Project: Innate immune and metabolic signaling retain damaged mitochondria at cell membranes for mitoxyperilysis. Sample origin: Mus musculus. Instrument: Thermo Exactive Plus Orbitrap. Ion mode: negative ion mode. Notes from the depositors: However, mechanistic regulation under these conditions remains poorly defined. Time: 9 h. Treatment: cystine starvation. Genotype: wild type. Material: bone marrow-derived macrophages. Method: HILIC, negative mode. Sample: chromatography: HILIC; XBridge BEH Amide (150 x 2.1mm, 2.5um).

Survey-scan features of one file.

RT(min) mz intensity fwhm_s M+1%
15.64 180.0667 2.8e7 16 6
15.64 181.9661 1.0e7 11 -
15.64 263.0681 8.9e6 9 6
15.64 509.9778 2.6e6 11 -
15.64 183.9631 2.5e6 11 -
15.64 353.0070 2.4e6 7 -
15.64 427.0741 1.9e6 9 -
15.64 591.0806 1.6e6 9 -
15.64 673.0847 1.5e6 9 -
15.64 284.0514 1.4e6 13 13
15.64 755.0908 1.3e6 9 -
15.64 344.0726 1.2e6 16 -
15.68 124.0074 4.2e8 11 2
15.68 206.0104 1.1e8 11 4
15.68 370.0167 3.8e7 11 7
15.68 271.0038 3.7e7 9 -
15.68 452.0196 3.3e7 11 10
15.68 534.0221 2.7e7 11 12
15.68 616.0274 2.3e7 11 16
15.68 288.0134 1.9e7 9 5
15.68 698.0313 1.6e7 11 19
15.68 780.0353 1.1e7 11 21
15.68 435.0100 6.9e6 7 -
15.68 517.0125 5.7e6 9 -
15.68 681.0220 5.5e6 9 15
15.68 599.0164 5.3e6 9 -
15.68 763.0260 3.8e6 9 -
15.68 862.0393 3.7e6 11 25
15.68 427.9752 3.0e6 11 -
15.68 272.9995 2.9e6 9 -
15.68 125.0068 2.9e6 11 -
15.68 845.0300 2.8e6 9 -
15.68 591.9811 2.6e6 11 -
15.68 345.9721 2.3e6 11 -
15.68 673.9874 2.2e6 11 13
15.68 755.9912 1.8e6 11 -
15.71 181.0718 6.1e7 9 5
15.71 217.0484 1.9e6 11 -
15.79 196.0591 5.3e6 11 -
15.79 114.0560 2.7e6 11 -
15.79 524.0706 1.8e6 11 -
15.79 442.0681 1.8e6 11 -
15.79 606.0742 1.5e6 11 -
15.79 360.0653 1.4e6 11 -
15.79 688.0798 1.4e6 11 -
15.86 537.0157 2.2e6 34 -
15.86 619.0212 1.7e6 32 22
15.94 187.1088 1.6e6 18 -
15.94 269.1116 1.2e6 18 -
16.02 469.0290 2.0e8 32 13
16.02 551.0313 1.6e8 32 16
16.02 633.0367 9.9e7 32 17
16.02 715.0406 7.2e7 32 19
16.02 797.0444 2.4e7 30 21
16.02 879.0483 1.1e7 30 24
16.02 172.0362 6.0e6 9 -
16.02 143.0211 3.9e6 56 -
16.02 367.0615 1.5e6 9 -
16.02 701.0251 1.3e6 32 -
16.06 141.0170 5.2e8 56 -
16.06 387.0261 2.7e8 34 11
16.06 305.0230 2.4e8 54 9
16.06 223.0200 1.1e8 56 6
16.06 198.9755 3.1e6 14 -
16.06 217.1193 1.9e6 9 -
16.06 299.1223 1.5e6 9 -
16.09 245.0429 5.7e6 9 -
16.13 799.0493 1.6e6 32 -
16.17 259.0697 1.3e6 9 -
16.21 565.1041 4.8e7 16 15
16.21 647.1080 3.2e7 16 20
16.21 729.1118 2.3e7 16 22
16.21 811.1156 1.4e7 16 25
16.21 893.1194 6.2e6 9 28
16.21 238.0916 3.9e6 11 -
16.21 623.0639 1.7e6 13 -
16.21 705.0678 1.6e6 13 -
16.24 483.1003 7.8e7 13 15
16.24 79.9568 1.8e7 9 -
16.24 825.1870 8.8e6 11 30
16.24 459.0558 2.6e6 11 -
16.24 377.0528 2.5e6 11 -
16.24 541.0581 1.9e6 11 -
16.28 237.0913 2.2e9 11 9
16.28 319.0945 6.8e8 11 11
16.28 497.1717 2.5e8 9 16
16.28 401.0976 1.1e8 11 11
16.28 661.1792 3.4e7 11 24
16.28 79.9565 3.2e7 9 -
16.28 579.1754 3.0e7 9 17
16.28 295.0500 2.1e7 11 6
16.28 743.1830 1.8e7 11 22
16.28 475.1898 1.5e7 7 -
16.28 839.2604 9.9e6 7 -
16.28 238.0886 8.1e6 11 -
16.28 305.0787 4.5e6 11 15
16.28 93.9724 1.3e6 7 -
16.32 187.1087 1.7e6 11 -
16.43 116.9725 1.2e7 78 -
16.43 362.9817 9.0e6 44 -
16.43 224.0233 6.7e6 173 -
16.43 690.9965 3.7e6 41 -
16.43 118.9695 3.4e6 39 -
16.43 373.0106 2.4e6 96 -
16.43 528.9839 2.0e6 44 15
16.43 198.9755 1.9e6 46 -
16.43 291.0072 1.7e6 99 12
16.43 692.9929 1.3e6 41 20
16.47 173.0932 5.1e6 9 -
16.47 217.1193 4.4e6 12 8
16.47 255.0961 3.5e6 9 -
16.47 289.0805 3.2e6 12 -
16.47 299.1223 2.6e6 12 -
16.47 349.1017 2.1e6 12 -
16.47 267.0983 2.0e6 9 14
16.54 280.9784 5.0e6 44 7
16.54 619.0212 1.5e6 44 16
16.54 225.0241 1.3e6 106 -
16.58 387.0262 2.7e8 126 11
16.58 305.0230 2.4e8 161 9
16.58 469.0290 2.0e8 106 13
16.58 551.0314 1.6e8 96 16
16.58 223.0200 1.1e8 171 -
16.58 633.0368 1.0e8 94 17
16.58 715.0407 7.8e7 44 18
16.58 142.0203 2.4e7 194 -
16.58 797.0445 2.4e7 44 22
16.58 879.0484 1.2e7 44 25
16.58 444.9846 7.3e6 44 -
16.58 526.9871 6.1e6 41 -
16.58 608.9908 4.5e6 41 15
16.58 478.9841 2.7e6 60 -
16.58 364.9787 2.5e6 44 -
16.58 446.9816 2.4e6 41 14
16.62 127.0013 2.5e6 183 4
16.62 549.2308 1.5e6 7 -
16.66 455.0134 1.9e6 44 18
16.74 60.0166 1.9e6 14 -
16.78 190.0156 7.3e6 12 -
16.78 518.0270 3.6e6 9 16
16.78 354.0217 3.3e6 12 9
16.78 436.0246 3.3e6 12 14
16.78 600.0310 2.7e6 12 16
16.78 108.0125 2.6e6 12 -
16.78 682.0365 2.1e6 14 17
16.78 764.0404 1.7e6 14 23
16.82 335.0894 1.4e6 9 -
16.86 383.1492 1.5e6 9 -
16.89 308.0985 1.1e7 9 11
16.89 390.1018 3.6e6 12 12
16.93 203.1037 3.3e6 9 -
16.93 285.1066 2.8e6 9 -
16.97 170.0435 1.5e7 14 4
16.97 416.0526 6.3e6 11 11
16.97 334.0495 5.6e6 9 8
16.97 498.0553 5.3e6 11 16
16.97 580.0592 4.8e6 9 17
16.97 662.0628 3.6e6 11 17
16.97 744.0665 2.8e6 11 22
16.97 252.0463 1.9e6 11 -
17.01 244.1302 1.3e6 9 -
17.05 88.0402 4.0e7 11 3
17.05 622.0821 2.6e7 11 16
17.05 704.0861 2.0e7 11 19
17.05 786.0900 1.2e7 11 19
17.05 868.0940 4.6e6 11 23
17.05 775.1353 3.4e6 11 -
17.05 857.1395 2.3e6 9 -
17.05 60.0167 1.4e6 9 -
17.05 241.0916 1.2e6 11 -
17.08 212.0653 9.6e7 11 5
17.08 376.0715 3.1e7 11 9
17.08 458.0743 3.0e7 11 12
17.08 540.0768 2.8e7 11 14
17.08 130.0622 2.7e7 11 3
17.08 294.0682 1.8e7 11 7
17.08 283.1135 8.9e6 9 -
17.08 611.1275 4.4e6 11 -
17.08 529.1220 4.4e6 9 -
17.08 693.1314 4.0e6 11 -
17.08 447.1197 3.4e6 9 -
17.08 219.0986 2.7e6 7 -
17.08 365.1168 2.1e6 7 -
17.08 188.0208 1.8e6 11 -
17.08 267.1461 1.5e6 9 11
17.08 301.1016 1.4e6 7 -
17.16 118.9695 2.1e6 73 -
17.16 60.0166 1.6e6 11 -
17.24 838.0474 1.3e6 23 -
17.27 257.0754 2.3e6 9 -
17.27 175.0724 1.6e6 9 -
17.31 205.0830 7.4e6 9 -
17.31 446.0631 5.5e6 21 12
17.31 528.0655 4.3e6 21 17
17.31 287.0858 4.0e6 9 -
17.35 200.0541 3.6e7 21 5
17.35 118.0510 1.5e7 21 4
17.35 364.0602 5.6e6 21 12
17.35 282.0569 3.8e6 21 10
17.35 610.0709 3.7e6 21 18
